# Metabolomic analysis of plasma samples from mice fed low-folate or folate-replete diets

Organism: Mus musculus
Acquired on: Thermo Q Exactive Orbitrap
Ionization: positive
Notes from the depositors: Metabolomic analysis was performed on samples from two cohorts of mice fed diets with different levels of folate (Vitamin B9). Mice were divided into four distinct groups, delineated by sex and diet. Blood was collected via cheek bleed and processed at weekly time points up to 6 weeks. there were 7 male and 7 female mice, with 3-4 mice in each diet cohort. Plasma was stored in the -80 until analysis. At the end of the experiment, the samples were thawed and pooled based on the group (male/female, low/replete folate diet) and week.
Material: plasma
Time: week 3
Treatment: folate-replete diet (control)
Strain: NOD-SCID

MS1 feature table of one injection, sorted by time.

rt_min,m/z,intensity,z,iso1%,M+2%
12.45,190.050,8.0e4,-,-,-
12.47,212.176,2.1e5,-,-,-
12.47,175.024,1.9e5,-,-,-
12.47,353.997,1.4e5,-,-,-
12.47,212.127,8.2e4,-,-,-
12.48,212.103,4.4e5,-,-,-
12.50,256.030,4.1e5,-,-,-
12.50,230.990,3.7e5,-,-,-
12.50,297.056,3.2e5,-,-,-
12.50,274.040,1.8e5,-,-,-
12.50,834.599,1.5e5,-,-,-
12.50,616.176,1.3e5,-,-,-
12.50,120.066,1.2e5,-,-,-
12.50,334.965,1.1e5,-,-,-
12.50,213.121,1.1e5,-,-,-
12.50,142.086,9.9e4,-,-,-
12.52,84.044,9.8e4,-,-,-
12.54,236.998,6.0e5,-,-,-
12.54,177.102,3.9e5,-,-,-
12.54,402.226,3.2e5,-,-,-
12.54,221.149,2.9e5,-,-,-
12.54,128.107,1.5e5,-,-,-
12.54,175.144,1.4e5,-,-,-
12.54,205.154,1.4e5,-,-,-
12.54,423.182,1.2e5,-,-,-
12.56,270.156,2.3e5,-,-,-
12.56,154.044,1.1e5,-,-,-
12.58,70.065,4.0e5,-,-,-
12.58,278.012,1.3e5,-,-,-
12.58,128.071,1.1e5,-,-,-
12.58,172.153,1.0e5,-,-,-
12.58,252.972,9.9e4,-,-,-
12.60,155.079,2.2e5,-,-,-
12.60,177.061,1.6e5,-,-,-
12.60,125.090,1.3e5,-,-,-
12.62,126.074,9.5e4,-,-,-
12.62,134.094,8.8e4,-,-,-
12.64,212.178,1.4e5,-,-,-
12.64,105.954,8.2e4,-,-,-
12.66,134.100,6.2e5,-,-,-
12.66,344.184,2.2e5,-,-,-
12.66,149.060,1.1e5,-,-,-
12.68,190.098,1.4e5,-,-,-
12.68,219.195,9.7e4,-,-,-
12.70,165.088,5.6e5,-,-,-
12.70,248.170,3.3e5,-,-,-
12.70,218.150,2.1e5,-,-,-
12.72,206.140,1.1e5,-,-,-
12.74,140.118,8.7e4,-,-,-
12.74,277.199,8.0e4,-,-,-
12.76,798.755,2.3e5,-,-,-
12.76,207.124,1.2e5,-,-,-
12.76,157.080,1.1e5,-,-,-
12.76,782.566,1.0e5,-,-,-
12.76,203.150,7.8e4,-,-,-
12.78,118.079,1.2e5,-,-,-
12.78,231.143,9.0e4,-,-,-
12.78,434.334,8.8e4,-,-,-
12.78,423.182,7.9e4,-,-,-
12.78,199.143,7.1e4,-,-,-
12.82,110.071,2.0e5,-,-,-
12.82,141.051,8.6e4,-,-,-
12.82,189.148,8.0e4,-,-,-
12.84,188.139,3.3e5,-,-,-
12.84,212.013,1.3e5,-,-,-
12.84,74.060,1.1e5,-,-,-
12.84,119.090,9.2e4,-,-,-
12.86,178.123,8.6e4,-,-,-
12.88,212.086,2.7e5,-,-,-
12.88,84.081,1.6e5,-,-,-
12.88,812.613,1.2e5,-,-,-
12.92,212.081,1.3e5,-,-,-
12.94,372.216,3.8e5,1,20,-
12.94,144.102,2.7e5,-,-,-
12.94,302.182,1.3e5,-,-,-
12.94,125.107,1.2e5,-,-,-
12.94,217.107,1.1e5,-,-,-
12.94,192.131,7.9e4,-,-,-
12.94,212.033,7.6e4,-,-,-
12.96,142.948,1.7e5,-,-,-
12.96,164.930,1.4e5,-,-,-
12.98,798.667,1.7e5,-,-,-
12.98,139.018,9.3e4,-,-,-
12.98,199.169,8.1e4,-,-,-
13.00,173.117,8.8e4,-,-,-
13.02,231.124,8.3e4,-,-,-
13.04,144.927,1.4e5,-,-,-
13.04,142.086,8.9e4,-,-,-
13.04,251.054,8.4e4,-,-,-
13.04,151.096,7.5e4,-,-,-
13.06,405.199,1.9e5,1,26,-
13.06,212.015,1.0e5,-,-,-
13.06,190.050,9.0e4,-,-,-
13.08,304.899,9.9e4,-,-,-
13.08,811.600,8.1e4,-,-,-
13.10,160.108,8.6e4,-,-,-
13.14,445.164,1.0e5,-,-,-
13.16,235.080,2.6e5,-,-,-
13.18,274.932,8.7e4,-,-,-
13.20,250.051,8.8e5,-,-,-
